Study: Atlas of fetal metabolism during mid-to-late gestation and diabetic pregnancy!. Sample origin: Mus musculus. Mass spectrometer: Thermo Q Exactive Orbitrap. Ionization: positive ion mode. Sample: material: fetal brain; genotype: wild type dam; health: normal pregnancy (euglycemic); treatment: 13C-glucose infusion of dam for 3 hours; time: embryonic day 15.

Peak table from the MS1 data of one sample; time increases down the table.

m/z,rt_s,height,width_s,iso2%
202.1063,577,1.1e4,31,-
212.1278,580,1.7e5,52,-
225.0148,580,1.4e5,19,-
319.1117,580,1.2e5,16,-
621.0651,580,1.2e5,51,-
212.0116,580,6.5e4,67,-
768.0289,580,4.8e4,16,-
750.0657,580,4.4e4,22,-
281.0721,580,3.7e4,19,-
274.0129,580,3.5e4,22,-
145.0965,580,3.4e4,38,-
235.1163,580,3.3e4,590,-
267.0555,580,3.1e4,16,-
484.2741,580,3.1e4,22,-
649.9272,580,2.8e4,32,-
207.0046,580,2.7e4,16,-
789.9984,580,2.2e4,12,-
127.0385,580,2.0e4,16,-
726.9242,580,1.8e4,19,-
417.1596,580,1.8e4,19,-
235.1680,580,1.3e4,38,-
308.1505,580,1.1e4,19,-
167.1059,580,1.1e4,19,-
710.5038,583,1.4e5,51,-
283.0173,583,7.7e4,22,-
621.9424,583,6.2e4,48,-
284.0820,583,5.0e4,19,-
262.1379,583,4.1e4,22,-
462.1918,583,3.7e4,19,-
204.1221,583,3.5e4,62,-
162.1117,583,3.5e4,16,-
993.9022,583,3.4e4,38,-
244.0286,583,2.2e4,16,-
78.8967,583,1.9e4,48,-
282.0755,583,1.7e4,12,-
772.0381,583,1.6e4,16,-
596.3095,583,1.6e4,19,-
128.0701,583,1.5e4,99,-
472.1225,583,1.5e4,12,-
277.1015,586,1.1e5,16,-
290.1442,586,9.1e4,19,-
252.1429,586,5.9e4,145,-
551.9501,586,5.7e4,32,-
386.2300,586,4.7e4,22,-
221.1481,586,3.8e4,32,-
993.3020,586,3.5e4,32,-
744.0790,586,2.9e4,22,-
246.1323,586,2.3e4,124,-
320.1074,586,2.2e4,38,-
175.1688,586,1.8e4,12,-
567.9666,586,1.8e4,25,-
304.1599,589,1.3e5,19,-
276.1540,589,1.2e5,26,-
828.0856,589,1.1e5,54,-
265.0546,589,5.6e4,35,-
212.1151,589,5.6e4,32,-
827.7509,589,3.8e4,54,-
212.0674,589,2.4e4,48,-
176.1406,589,2.0e4,19,-
993.1005,589,1.4e4,29,-
115.0944,589,1.2e4,132,-
226.1064,589,1.0e4,108,-
256.1641,593,1.1e5,596,-
812.0898,593,7.0e4,16,-
158.0437,593,5.6e4,16,-
710.9331,593,2.1e4,28,-
332.1835,593,1.8e4,86,-
218.1376,593,1.2e4,38,-
174.1270,593,1.1e4,47,-
360.1480,593,1.0e4,16,-
217.0810,593,1.0e4,42,-
336.1382,596,1.9e5,19,-
287.0858,596,1.7e5,19,-
516.1831,596,1.5e5,16,-
626.2119,596,1.3e5,13,-
647.1413,596,1.2e5,13,-
488.1613,596,1.1e5,16,-
424.1537,596,1.0e5,16,-
350.1538,596,9.8e4,19,-
263.0859,596,9.6e4,19,-
322.1224,596,7.1e4,16,-
612.1780,596,6.3e4,19,-
547.1616,596,5.6e4,13,-
446.1146,596,5.2e4,19,-
88.0387,596,4.8e4,19,-
834.0613,596,4.8e4,16,-
349.0599,596,3.9e4,16,-
447.0364,596,3.9e4,13,-
394.1435,596,3.2e4,19,-
269.0753,596,3.0e4,16,-
460.1650,596,2.7e4,13,-
451.1645,596,2.6e4,16,-
76.2734,596,2.5e4,13,-
245.0766,596,2.2e4,22,-
452.1485,596,2.0e4,13,-
363.1489,596,1.8e4,13,-
165.1127,596,1.8e4,73,-
284.2933,596,1.3e4,67,-
290.0966,599,1.3e5,23,-
192.0494,599,1.0e5,20,-
186.9994,599,4.0e4,16,-
426.0052,599,2.8e4,13,-
206.0543,599,1.3e4,19,-
243.1361,599,1.3e4,23,-
257.1479,602,4.0e4,279,-
554.1394,602,3.6e4,16,-
340.0787,602,3.1e4,13,-
395.0846,602,1.6e4,13,-
291.0807,606,7.6e4,16,-
74.0968,606,4.3e4,33,-
917.2453,606,4.1e4,13,-
313.0622,606,2.6e4,13,-
571.5633,606,1.8e4,16,-
184.0437,606,1.6e4,45,-
192.1586,606,1.5e4,83,-
212.1476,606,1.5e4,26,-
184.0983,606,1.4e4,33,-
367.1631,606,1.1e4,16,-
308.0801,609,2.3e5,16,-
669.0752,609,1.4e5,16,48
238.0366,609,1.3e5,19,-
250.0495,609,1.2e5,26,-
399.1424,609,1.0e5,23,-
228.1947,609,6.5e4,582,-
382.1983,609,5.5e4,30,-
651.1093,609,5.2e4,19,-
146.1645,609,4.5e4,19,-
308.5800,609,4.1e4,13,-
824.2417,609,4.1e4,16,-
484.1136,609,3.1e4,13,-
212.0143,609,3.1e4,42,-
919.7314,609,3.1e4,13,-
462.1440,609,2.1e4,140,-
153.2872,609,2.1e4,13,-
89.1075,609,2.0e4,16,-
754.1741,609,1.8e4,13,-
439.2085,609,1.5e4,45,-
206.1015,609,1.1e4,167,-
99.0553,609,8.9e3,137,-
590.0862,612,1.4e5,20,-
613.1957,612,1.1e5,13,-
613.2072,612,7.3e4,16,-
537.0960,612,6.1e4,16,-
657.1206,612,3.8e4,23,-
930.2179,612,2.9e4,13,-
203.1822,612,2.7e4,124,-
261.1198,612,1.7e4,36,-
92.0707,612,8.3e3,137,-
212.1048,615,1.0e5,119,-
104.0782,615,8.9e4,10,-
746.0941,615,8.3e4,20,-
188.1147,615,4.7e4,16,-
355.0169,615,3.1e4,16,-
556.1348,615,2.5e4,16,-
749.0760,615,1.9e4,16,-
273.1463,619,2.0e5,23,-
104.1179,619,1.6e5,10,-
212.0585,619,1.3e5,40,-
733.1041,619,8.2e4,20,-
612.1241,619,5.9e4,20,-
301.1507,619,5.5e4,20,-
375.2215,619,4.2e4,13,-
300.1901,619,3.9e4,23,-
204.1465,619,3.4e4,23,-
212.0497,619,2.3e4,23,-
755.0885,619,1.7e4,13,-
711.1227,622,2.2e5,13,16
263.0858,622,2.2e5,17,-
104.0787,622,1.2e5,30,-
104.1025,622,1.2e5,17,-
249.0703,622,4.5e4,17,-
245.0754,622,4.3e4,13,-
104.0973,622,3.9e4,20,-
104.1014,622,3.8e4,27,-
104.1915,622,2.8e4,20,-
206.1511,622,2.3e4,27,-
117.0656,622,1.3e4,333,-
248.0751,625,1.1e5,17,-
137.9825,625,4.4e4,17,-
244.0222,625,2.3e4,20,-
148.0961,625,2.1e4,77,-
397.1002,625,1.9e4,17,-
285.0676,625,1.8e4,13,-
202.9962,625,1.4e4,14,-
95.0604,625,1.3e4,560,-
193.9873,625,1.2e4,14,-
104.0944,629,1.9e5,24,-
142.9379,629,8.9e4,20,-
104.0925,629,3.7e4,27,-
176.9607,629,2.8e4,20,-
262.8865,629,2.4e4,14,-
164.9198,629,2.0e4,20,-
198.9424,629,1.8e4,21,-
260.0000,629,1.6e4,14,-
183.9642,629,1.4e4,17,-
529.9837,629,1.2e4,48,-
354.0240,629,1.2e4,14,-
300.9723,629,1.2e4,14,-
76.0396,629,9.2e3,31,-
116.1068,629,8.1e3,17,-
